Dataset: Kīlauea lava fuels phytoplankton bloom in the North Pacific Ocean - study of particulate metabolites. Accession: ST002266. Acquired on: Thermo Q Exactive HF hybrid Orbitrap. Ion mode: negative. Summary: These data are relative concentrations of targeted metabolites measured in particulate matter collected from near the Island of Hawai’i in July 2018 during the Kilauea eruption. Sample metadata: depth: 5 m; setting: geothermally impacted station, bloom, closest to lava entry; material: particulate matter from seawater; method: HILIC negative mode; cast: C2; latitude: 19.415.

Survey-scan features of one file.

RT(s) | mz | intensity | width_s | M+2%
660 | 131.0341 | 6.0e4 | 19 | -
660 | 140.8717 | 5.9e4 | 7 | -
661 | 166.9273 | 2.5e5 | 27 | -
661 | 110.9335 | 2.2e5 | 25 | -
661 | 114.9007 | 1.6e5 | 75 | -
661 | 94.9560 | 1.3e5 | 19 | -
661 | 173.8282 | 1.3e5 | 26 | -
661 | 150.9497 | 8.6e4 | 14 | -
661 | 168.9246 | 8.5e4 | 21 | -
661 | 120.9538 | 7.2e4 | 29 | -
661 | 103.9979 | 5.6e4 | 12 | -
661 | 174.0766 | 4.4e4 | 7 | -
661 | 216.7808 | 3.9e4 | 10 | -
662 | 197.8076 | 3.5e5 | 13 | -
662 | 60.9827 | 2.7e5 | 6 | -
662 | 176.8168 | 2.7e5 | 11 | -
662 | 195.8106 | 2.6e5 | 13 | -
662 | 182.9050 | 1.2e5 | 5 | -
662 | 224.9187 | 6.9e4 | 19 | -
662 | 174.9406 | 6.4e4 | 8 | -
662 | 228.0701 | 5.5e4 | 4 | -
662 | 182.8102 | 4.9e4 | 5 | -
662 | 222.7912 | 4.9e4 | 35 | -
662 | 113.0234 | 4.1e4 | 7 | -
663 | 178.8147 | 3.7e5 | 18 | -
663 | 114.9352 | 2.3e5 | 8 | -
663 | 61.0170 | 2.0e5 | 10 | -
663 | 180.8125 | 1.9e5 | 13 | -
663 | 140.9184 | 1.9e5 | 33 | -
663 | 91.0581 | 1.4e5 | 9 | -
663 | 213.7837 | 1.3e5 | 24 | -
663 | 214.0797 | 1.1e5 | 7 | -
663 | 61.0267 | 1.0e5 | 13 | -
663 | 810.1274 | 7.3e4 | 20 | -
663 | 260.9807 | 4.8e4 | 6 | -
663 | 226.9158 | 4.6e4 | 7 | -
663 | 169.1227 | 4.4e4 | 14 | -
663 | 116.8987 | 4.0e4 | 8 | -
663 | 184.9021 | 3.9e4 | 9 | -
663 | 174.8280 | 3.9e4 | 5 | -
664 | 142.9164 | 1.6e5 | 24 | -
664 | 175.0606 | 1.5e5 | 9 | -
664 | 184.0069 | 1.3e5 | 82 | -
664 | 60.9572 | 9.2e4 | 11 | -
664 | 211.7862 | 8.7e4 | 24 | -
664 | 150.9586 | 5.5e4 | 18 | -
664 | 74.9607 | 5.5e4 | 14 | -
664 | 222.9700 | 5.3e4 | 8 | -
665 | 106.0400 | 2.1e5 | 5 | -
665 | 138.8745 | 1.5e5 | 14 | -
665 | 71.0126 | 5.9e4 | 18 | -
665 | 147.0292 | 4.1e4 | 7 | -
666 | 174.9086 | 5.2e4 | 27 | -
666 | 93.9596 | 3.7e4 | 13 | -
666 | 239.1133 | 3.6e4 | 6 | -
667 | 114.9352 | 2.7e5 | 5 | -
667 | 154.0615 | 1.0e5 | 12 | -
667 | 215.7812 | 1.0e5 | 36 | -
667 | 88.0393 | 9.1e4 | 11 | -
667 | 211.0822 | 7.3e4 | 8 | -
667 | 200.8713 | 7.2e4 | 15 | -
667 | 247.0596 | 7.1e4 | 8 | -
668 | 95.9750 | 1.1e5 | 8 | -
668 | 151.0394 | 3.9e4 | 10 | -
669 | 294.0696 | 6.6e4 | 6 | -
669 | 94.9632 | 5.0e4 | 13 | -
670 | 242.0800 | 2.4e5 | 9 | -
670 | 182.0314 | 2.1e5 | 7 | -
670 | 112.9982 | 8.0e4 | 143 | -
670 | 61.0039 | 5.8e4 | 7 | -
671 | 292.0729 | 1.5e5 | 11 | -
671 | 256.8906 | 4.9e4 | 8 | -
671 | 255.8822 | 3.5e4 | 8 | -
672 | 114.9352 | 2.9e5 | 5 | -
672 | 318.0965 | 9.4e4 | 9 | -
672 | 212.8723 | 4.0e4 | 7 | -
673 | 61.1146 | 3.1e5 | 15 | -
673 | 60.8695 | 2.8e5 | 12 | -
673 | 214.0805 | 1.7e5 | 38 | -
673 | 60.9672 | 1.4e5 | 6 | -
673 | 171.0058 | 1.3e5 | 11 | -
673 | 215.0562 | 6.8e4 | 22 | -
673 | 78.9579 | 5.9e4 | 7 | -
673 | 116.8988 | 5.7e4 | 14 | -
674 | 63.9996 | 6.0e4 | 9 | -
674 | 132.8993 | 5.8e4 | 11 | -
675 | 255.8224 | 5.9e4 | 22 | -
675 | 166.8347 | 5.2e4 | 8 | -
676 | 330.9196 | 5.1e4 | 17 | -
678 | 61.0270 | 1.3e5 | 18 | -
678 | 404.5598 | 1.1e5 | 33 | -
678 | 257.8195 | 6.2e4 | 31 | -
678 | 290.8910 | 5.4e4 | 8 | -
678 | 140.9647 | 5.1e4 | 17 | -
678 | 168.9037 | 3.2e4 | 4 | -
679 | 209.9340 | 2.5e5 | 42 | -
679 | 201.0265 | 5.4e4 | 6 | -
680 | 240.8961 | 1.0e5 | 31 | -
680 | 239.1402 | 8.6e4 | 16 | -
680 | 117.9277 | 5.6e4 | 31 | -
